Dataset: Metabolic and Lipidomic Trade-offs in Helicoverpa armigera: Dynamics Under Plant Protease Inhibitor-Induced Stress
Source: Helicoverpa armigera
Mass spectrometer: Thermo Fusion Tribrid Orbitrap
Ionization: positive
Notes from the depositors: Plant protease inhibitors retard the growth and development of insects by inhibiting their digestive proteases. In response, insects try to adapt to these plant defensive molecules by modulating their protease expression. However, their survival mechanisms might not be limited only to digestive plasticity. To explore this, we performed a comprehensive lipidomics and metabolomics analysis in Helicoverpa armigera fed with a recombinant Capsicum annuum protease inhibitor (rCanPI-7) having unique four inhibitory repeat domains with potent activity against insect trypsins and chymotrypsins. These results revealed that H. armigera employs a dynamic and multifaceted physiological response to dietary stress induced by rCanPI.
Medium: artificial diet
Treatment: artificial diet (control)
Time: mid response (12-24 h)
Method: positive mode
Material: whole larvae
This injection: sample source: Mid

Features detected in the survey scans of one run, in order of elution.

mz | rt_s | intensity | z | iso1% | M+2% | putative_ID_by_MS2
847.7484 | 858 | 7.1e6 | 1 | 17 | - |
896.7703 | 862 | 1.1e9 | 1 | 62 | - | TG 54:6, C57H98O6 [M+NH4]+
870.7544 | 862 | 1.4e8 | 1 | 60 | - |
599.5033 | 862 | 3.4e6 | 1 | 42 | - |
879.7437 | 862 | 1.7e6 | 1 | 67 | - |
901.7828 | 862 | 1.5e6 | - | - | - |
224.4414 | 862 | 1.5e6 | - | - | - |
896.7184 | 865 | 7.7e6 | 1 | 53 | - |
896.7284 | 865 | 7.3e6 | 1 | 56 | - |
880.7181 | 865 | 2.9e6 | 1 | 55 | 16 |
896.7035 | 865 | 2.8e6 | 1 | 62 | - |
224.1909 | 865 | 2.4e6 | 2 | 17 | - |
922.7849 | 865 | 1.6e6 | - | - | - |
224.1945 | 865 | 1.4e6 | - | - | - |
896.8522 | 865 | 1.2e6 | - | - | - |
901.7247 | 867 | 1.4e7 | 1 | 67 | - |
923.7819 | 867 | 8.6e6 | 1 | 57 | 18 |
806.7233 | 867 | 7.6e6 | 1 | 53 | - | TG 47:2, C50H92O6 [M+NH4]+
944.8279 | 867 | 4.8e6 | 1 | 78 | - | C59H110NO7+
875.7101 | 867 | 2.0e6 | 1 | 62 | - |
780.7078 | 867 | 1.7e6 | - | - | - | TG 45:1, C48H90O6 [M+NH4]+
906.8116 | 869 | 1.8e6 | 1 | 68 | - |
700.6273 | 870 | 1.8e8 | 1 | 44 | 9 |
858.7544 | 870 | 1.1e8 | 1 | 60 | 18 | TG 51:4, C54H96O6 [M+NH4]+
884.7703 | 870 | 3.0e7 | 1 | 59 | 18 |
832.7388 | 870 | 2.6e7 | 1 | 54 | 16 | TG 49:3, C52H94O6 [M+NH4]+
683.6005 | 870 | 1.7e7 | 1 | 41 | - |
705.5825 | 870 | 3.9e6 | 1 | 36 | - |
703.6251 | 870 | 2.0e6 | - | - | - |
863.7100 | 870 | 1.6e6 | 1 | 56 | - | C54H96O6 [M+Na]+
728.6414 | 870 | 1.3e6 | - | - | - |
910.7856 | 870 | 1.3e6 | 1 | 82 | - | TG 55:6, C58H100O6 [M+NH4]+
794.7234 | 872 | 1.3e7 | 1 | 51 | 16 |
921.8309 | 872 | 7.4e6 | 1 | 33 | 9 |
894.8127 | 872 | 3.7e6 | 1 | 51 | - |
694.6706 | 872 | 3.0e6 | 1 | 38 | - | C44H88NO4+
851.7096 | 872 | 2.4e6 | - | - | - | C53H96O6 [M+Na]+
768.7074 | 872 | 1.5e6 | - | - | - |
846.7542 | 874 | 1.4e8 | 1 | 56 | - |
820.7387 | 874 | 6.4e7 | 1 | 58 | 17 | TG 48:2, C51H94O6 [M+NH4]+
849.7639 | 874 | 5.0e6 | - | - | - |
898.7853 | 877 | 9.8e8 | 1 | 62 | - | TG 54:5, C57H100O6 [M+NH4]+
872.7703 | 877 | 8.5e8 | 1 | 61 | - |
877.7251 | 877 | 6.1e6 | - | - | - |
899.7352 | 877 | 3.6e6 | - | - | - |
873.7223 | 877 | 2.7e6 | - | - | - |
224.6946 | 877 | 2.0e6 | 2 | 23 | - |
218.1909 | 877 | 1.7e6 | 2 | 22 | - |
224.6982 | 877 | 1.3e6 | - | - | - |
218.1944 | 877 | 1.2e6 | - | - | - |
224.9452 | 877 | 1.2e6 | - | - | - |
872.7303 | 879 | 3.4e6 | 1 | 64 | - |
946.8433 | 879 | 2.3e6 | 1 | 85 | 30 |
925.7974 | 881 | 5.5e6 | 1 | 49 | 20 |
872.8211 | 881 | 4.2e6 | 1 | 69 | - |
898.8276 | 881 | 2.5e6 | - | - | - |
575.5030 | 881 | 1.9e6 | - | - | - |
898.8526 | 881 | 1.5e6 | - | - | - |
924.8015 | 883 | 3.7e6 | - | - | - |
878.7283 | 883 | 3.6e6 | - | - | - |
881.7596 | 883 | 1.2e6 | - | - | - |
860.7702 | 886 | 6.5e7 | 1 | 58 | 18 | TG 51:3, C54H98O6 [M+NH4]+
886.7855 | 886 | 4.7e7 | 1 | 56 | 21 |
834.7544 | 886 | 2.2e7 | 1 | 57 | 19 | TG 49:2, C52H96O6 [M+NH4]+
903.7401 | 886 | 6.3e6 | 1 | 68 | - | C57H100O6 [M+Na]+
912.8011 | 886 | 4.7e6 | 1 | 67 | - |
808.7392 | 886 | 2.5e6 | 1 | 59 | - |
822.7544 | 889 | 2.4e7 | 1 | 60 | - | TG 48:1, C51H96O6 [M+NH4]+
796.7391 | 889 | 1.5e6 | - | - | - | TG 46:0, C49H94O6 [M+NH4]+
848.7699 | 893 | 1.1e8 | 1 | 59 | - | TG 50:2, C53H98O6 [M+NH4]+
722.7018 | 893 | 4.2e6 | 1 | 42 | 21 | C46H92NO4+
874.7855 | 894 | 8.1e8 | 1 | 59 | - |
900.8003 | 894 | 5.2e8 | 1 | 62 | - |
875.7374 | 894 | 3.3e6 | - | - | - |
601.5186 | 894 | 2.6e6 | 1 | 49 | - | C39H69O4+
218.6948 | 894 | 1.6e6 | 2 | 19 | - |
926.8169 | 896 | 1.5e7 | 1 | 57 | 20 |
874.7454 | 896 | 3.7e6 | 1 | 43 | - |
874.8363 | 896 | 3.5e6 | 1 | 63 | - |
900.8538 | 896 | 2.7e6 | 1 | 59 | - |
874.7206 | 898 | 2.1e6 | 1 | 56 | - |
905.7556 | 900 | 4.2e6 | 1 | 55 | - |
888.8011 | 901 | 3.8e7 | 1 | 61 | 21 | TG 53:3, C56H102O6 [M+NH4]+
862.7862 | 901 | 3.0e7 | 1 | 60 | 19 | TG 51:2, C54H100O6 [M+NH4]+
836.7703 | 901 | 7.5e6 | 1 | 57 | 20 | TG 49:1, C52H98O6 [M+NH4]+
879.7403 | 901 | 6.0e6 | 1 | 61 | - | C55H100O6 [M+Na]+
914.8167 | 903 | 1.1e7 | 1 | 63 | - |
876.8005 | 908 | 5.2e8 | 1 | 58 | - | TG 52:2, C55H102O6 [M+NH4]+
902.8159 | 908 | 3.2e8 | 1 | 62 | - | TG 54:3, C57H104O6 [M+NH4]+
850.7857 | 908 | 1.0e8 | 1 | 61 | 17 |
824.7704 | 908 | 6.3e6 | 1 | 58 | 17 |
908.7746 | 908 | 2.4e6 | - | - | - |
577.5187 | 908 | 1.4e6 | 1 | 45 | - | C37H69O4+
603.5348 | 908 | 1.2e6 | 1 | 41 | - | C39H71O4+
928.8322 | 913 | 3.6e7 | 1 | 64 | - | TG 56:4, C59H106O6 [M+NH4]+
750.7334 | 913 | 4.6e6 | 1 | 52 | 15 | C48H96NO4+
876.7610 | 913 | 3.2e6 | 1 | 46 | - |
876.7502 | 913 | 3.2e6 | 1 | 48 | - |
954.8481 | 913 | 2.3e6 | 1 | 70 | - | TG 58:5, C61H108O6 [M+NH4]+
902.7630 | 913 | 2.1e6 | 1 | 58 | - |
